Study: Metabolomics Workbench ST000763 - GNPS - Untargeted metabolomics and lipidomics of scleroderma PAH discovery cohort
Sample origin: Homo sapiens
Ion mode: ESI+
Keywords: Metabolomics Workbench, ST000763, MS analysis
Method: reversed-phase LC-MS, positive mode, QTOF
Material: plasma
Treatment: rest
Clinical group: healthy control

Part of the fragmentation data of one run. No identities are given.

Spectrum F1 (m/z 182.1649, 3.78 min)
m/z 182.164 (100) 84.082 (24) 99.093 (19) 99.984 (16) 140.089 (15) 123.046 (14) 123.058 (14) 101.113 (13) 123.094 (11) 109.084 (10) 164.123 (8) 91.048 (6) 58.069 (5)

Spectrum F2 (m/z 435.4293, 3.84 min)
m/z 352.198 (100) 418.157 (86) 417.370 (81) 228.999 (80) 100.114 (75) 393.249 (54) 183.044 (41) 184.073 (35) 418.355 (32) 400.318 (32) 165.031 (29) 417.332 (28) 348.327 (26) 336.202 (25) 379.100 (23) 135.119 (21) 376.220 (20) 127.088 (19) 399.357 (16) 334.177 (14) 59.071 (14) 275.270 (13) 417.193 (12) 233.849 (12) 350.231 (11) 334.209 (11) 305.167 (10) 152.114 (10)

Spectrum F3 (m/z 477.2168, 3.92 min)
m/z 435.169 (100) 229.004 (79) 477.212 (69) 183.039 (30) 165.031 (23) 379.114 (19) 417.156 (19) 147.026 (9) 117.009 (5) 159.019 (4) 361.096 (3) 198.988 (3)

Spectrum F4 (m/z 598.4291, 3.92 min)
m/z 598.425 (100) 405.374 (40) 581.522 (17) 545.380 (10) 470.377 (8) 581.410 (8) 545.495 (8) 318.176 (7) 429.370 (3) 100.116 (3) 317.182 (3) 263.228 (3) 147.125 (3) 545.478 (1)

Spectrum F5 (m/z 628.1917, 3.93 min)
m/z 371.100 (100) 355.067 (94) 628.191 (60) 281.051 (26) 223.062 (25) 445.115 (24) 341.014 (20) 429.091 (19) 266.998 (17) 593.156 (13) 611.171 (13) 529.286 (10) 297.082 (7) 241.078 (5) 611.415 (5) 519.140 (4) 611.319 (4)

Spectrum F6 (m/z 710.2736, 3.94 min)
m/z 710.264 (100) 100.112 (18) 537.025 (16) 666.405 (8) 611.287 (7) 625.423 (6) 648.140 (5) 59.062 (2)

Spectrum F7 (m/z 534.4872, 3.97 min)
m/z 534.486 (100) 100.111 (62) 439.127 (56) 427.081 (24) 435.304 (22) 411.096 (20) 517.392 (18) 143.157 (14) 144.138 (13) 144.104 (11) 144.158 (11) 88.112 (11) 517.233 (11) 471.303 (10) 87.059 (9) 397.042 (8) 474.296 (8) 499.401 (8) 499.231 (8) 489.209 (8) 369.012 (7) 291.299 (6) 516.484 (5) 435.233 (5) 499.218 (3) 340.987 (2)

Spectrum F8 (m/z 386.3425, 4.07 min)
m/z 386.339 (100) 369.121 (14) 368.326 (13) 74.101 (9) 100.114 (4) 341.089 (3) 326.340 (1) 281.246 (1) 248.245 (1)

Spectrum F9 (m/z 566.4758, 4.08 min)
m/z 369.353 (100) 479.375 (17) 88.113 (12) 419.354 (4) 411.268 (4)

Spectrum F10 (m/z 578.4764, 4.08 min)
m/z 479.373 (100) 578.481 (98) 561.487 (40) 419.350 (25) 543.478 (14) 461.363 (14) 100.113 (8) 391.322 (6) 307.228 (4) 279.197 (4) 153.055 (4) 335.259 (4) 251.164 (4) 525.470 (4) 293.214 (4) 321.245 (4) 280.237 (3)

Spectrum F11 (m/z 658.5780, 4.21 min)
m/z 658.575 (100) 100.112 (41) 598.421 (32) 59.062 (8) 473.262 (4) 641.432 (3) 83.088 (3) 497.350 (2) 623.403 (2) 597.411 (2) 641.487 (2) 433.150 (2) 647.522 (1) 641.500 (1) 623.471 (1) 622.390 (1) 459.282 (1)

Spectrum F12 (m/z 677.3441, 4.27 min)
m/z 617.175 (100) 677.343 (86) 59.063 (10) 616.176 (7) 617.268 (6) 100.114 (5) 619.411 (4)
